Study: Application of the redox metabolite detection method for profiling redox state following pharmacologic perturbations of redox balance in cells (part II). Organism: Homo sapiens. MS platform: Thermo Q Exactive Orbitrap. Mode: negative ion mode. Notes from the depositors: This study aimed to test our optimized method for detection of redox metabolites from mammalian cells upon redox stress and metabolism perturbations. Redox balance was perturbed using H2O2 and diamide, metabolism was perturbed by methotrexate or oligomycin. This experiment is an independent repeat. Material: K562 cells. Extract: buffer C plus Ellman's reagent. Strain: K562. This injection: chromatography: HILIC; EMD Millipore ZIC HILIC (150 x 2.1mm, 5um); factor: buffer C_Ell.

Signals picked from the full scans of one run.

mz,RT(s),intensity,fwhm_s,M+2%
259.111,102,3.6e5,12,-
645.453,102,2.9e5,17,-
688.496,102,2.8e5,12,-
441.254,102,2.1e5,9,-
422.231,102,2.0e5,13,-
76.970,102,1.9e5,26,-
329.249,102,1.8e5,8,-
698.562,102,1.4e5,15,-
425.258,102,1.4e5,8,-
307.265,102,1.4e5,8,-
672.500,102,1.3e5,8,-
321.175,102,1.1e5,4,-
323.081,102,1.0e5,8,-
449.249,102,9.9e4,9,-
690.483,102,9.6e4,6,-
292.192,102,9.4e4,4,-
410.239,102,8.8e4,4,-
434.238,102,8.0e4,6,-
298.247,102,7.7e4,4,-
272.231,102,7.0e4,6,-
673.485,104,3.2e5,23,-
299.259,105,6.0e5,10,-
738.495,105,5.7e5,13,-
279.233,105,5.3e5,6,-
91.177,105,3.4e5,30,-
616.474,105,3.2e5,18,-
509.289,105,3.0e5,9,-
895.595,105,3.0e5,11,-
336.021,105,2.9e5,12,-
88.062,105,2.1e5,17,-
253.254,105,1.7e5,5,-
438.991,105,1.7e5,9,-
394.007,105,1.3e5,4,-
261.996,105,1.1e5,6,-
293.143,106,6.9e4,6,-
338.270,106,6.6e4,6,-
180.013,107,1.1e6,11,-
761.551,107,7.6e5,21,-
297.244,107,6.9e5,11,-
305.019,107,5.9e5,11,-
522.921,107,5.0e5,11,-
277.145,107,4.0e5,9,-
795.561,107,3.9e5,19,-
806.560,107,3.9e5,21,-
506.979,107,3.3e5,6,-
382.999,107,3.2e5,4,-
462.299,107,3.0e5,15,-
485.993,107,2.8e5,9,-
259.613,107,2.6e5,6,-
267.233,107,2.5e5,14,-
105.751,107,2.2e5,8,-
481.039,107,2.1e5,13,-
305.976,107,2.0e5,4,-
225.186,107,1.8e5,14,-
290.991,108,6.4e5,9,-
257.990,108,6.4e4,14,-
260.992,109,1.2e6,8,-
440.953,109,1.1e6,8,-
275.979,109,9.2e5,7,-
241.217,109,9.2e5,11,-
291.125,109,8.7e5,12,-
806.596,109,8.3e5,19,-
271.228,109,7.8e5,12,-
480.310,109,7.6e5,17,-
224.002,109,7.0e5,10,-
276.988,109,6.3e5,9,-
123.999,109,5.4e5,8,-
435.253,109,5.4e5,16,-
259.985,109,5.2e5,6,-
322.998,109,5.2e5,6,-
583.346,109,4.8e5,15,-
597.306,109,4.7e5,12,-
265.029,109,4.5e5,8,-
168.966,109,4.4e5,11,-
151.981,109,4.3e5,8,-
272.124,109,3.9e5,8,-
377.009,109,3.6e5,4,-
599.321,109,3.5e5,14,-
689.479,109,3.1e5,13,-
91.176,109,2.9e5,19,-
167.005,109,2.6e5,8,-
289.024,109,2.6e5,6,-
492.964,109,2.3e5,8,-
269.212,109,2.3e5,9,-
426.968,109,2.1e5,11,-
343.171,109,1.8e5,8,-
343.261,109,1.8e5,11,-
426.988,110,3.0e5,5,-
437.268,110,1.9e5,11,-
407.166,110,1.4e5,11,-
293.645,111,5.6e5,9,-
239.060,111,4.7e5,20,-
464.315,111,4.4e5,11,-
508.905,111,3.8e5,5,-
866.561,111,3.7e5,8,-
522.284,111,3.2e5,14,-
279.630,111,3.1e5,4,-
823.585,111,2.9e5,8,-
433.237,111,2.2e5,8,-
87.045,111,2.2e5,8,-
254.221,111,2.0e5,11,-
294.180,111,1.8e5,13,-
610.376,111,1.7e5,8,-
416.948,111,1.6e5,4,-
363.049,111,1.5e5,8,-
319.987,111,1.3e5,5,-
672.473,111,1.2e5,8,-
584.359,112,1.1e6,14,-
481.236,112,1.2e5,11,-
351.128,112,9.7e4,6,-
409.237,113,6.0e5,14,-
128.035,113,5.8e5,129,-
332.975,113,3.2e5,8,-
524.300,113,2.7e5,11,-
251.483,113,2.6e5,5,-
457.237,113,2.2e5,15,-
223.029,113,2.1e5,5,-
277.004,113,1.9e5,9,-
568.364,113,1.6e5,6,-
273.133,113,1.5e5,6,-
503.973,113,1.2e5,8,-
395.019,113,1.2e5,6,-
349.978,114,6.9e5,11,-
365.118,114,3.4e5,5,-
456.973,115,9.6e5,12,-
436.284,115,8.1e5,15,-
458.970,115,6.5e5,7,-
478.294,115,6.4e5,16,-
185.155,115,5.9e5,11,-
452.279,115,4.9e5,13,-
639.902,115,4.3e5,12,-
551.955,115,3.7e5,8,-
281.060,115,3.7e5,14,-
367.065,115,3.5e5,10,-
354.102,115,2.9e5,6,-
236.484,115,2.6e5,5,-
101.061,115,2.5e5,8,-
481.313,115,2.3e5,8,-
329.234,115,2.1e5,8,-
80.965,115,2.1e5,8,-
332.984,115,2.1e5,5,-
483.170,115,2.0e5,11,-
273.478,115,2.0e5,4,-
226.181,115,1.9e5,6,-
235.170,115,1.5e5,8,-
252.481,115,1.4e5,5,-
407.221,115,1.4e5,11,-
482.295,115,1.2e5,8,-
337.239,115,1.2e5,6,-
580.328,115,1.1e5,8,-
465.319,115,1.0e5,6,-
459.327,115,7.9e4,6,-
258.008,116,7.2e5,6,-
320.102,116,3.8e5,15,-
554.312,116,2.8e5,8,-
376.974,116,2.3e5,6,-
757.101,117,8.1e5,8,-
417.338,117,2.0e5,8,-
253.145,117,1.8e5,6,-
243.197,117,1.6e5,8,-
623.322,117,1.4e5,8,-
494.326,117,1.3e5,8,-
646.456,117,1.3e5,4,-
354.962,118,5.3e5,11,-
356.959,118,2.3e5,12,-
355.074,119,9.5e5,12,-
333.593,119,7.3e5,10,-
192.035,119,4.9e5,11,-
175.025,119,4.9e5,101,-
828.428,119,4.2e5,8,-
185.969,119,2.8e5,25,-
249.032,119,2.3e5,4,-
540.331,119,1.8e5,8,-
689.176,121,8.7e5,8,9
230.997,121,5.2e5,7,-
530.070,121,3.6e5,9,-
389.028,121,1.7e5,11,-
74.135,122,7.9e5,8,-
74.134,122,6.1e5,8,-
114.038,122,5.8e5,11,-
396.088,122,5.3e5,11,-
83.274,122,5.3e5,8,-
243.992,122,3.3e5,5,-
474.134,122,2.0e5,10,-
239.140,122,1.8e5,14,-
356.077,123,9.4e4,11,-
418.078,124,2.6e5,12,-
91.178,124,2.2e5,17,-
544.179,124,1.4e5,11,-
641.214,125,1.0e6,6,12
430.145,125,2.7e5,11,-
305.097,125,2.2e5,9,-
242.176,126,5.5e5,8,-
115.076,126,4.4e5,47,-
351.034,126,3.9e5,7,-
229.135,126,3.6e5,7,-
347.244,126,3.0e5,9,-
315.081,126,2.5e5,7,-
341.282,126,2.2e5,11,-
823.586,126,2.0e5,28,-
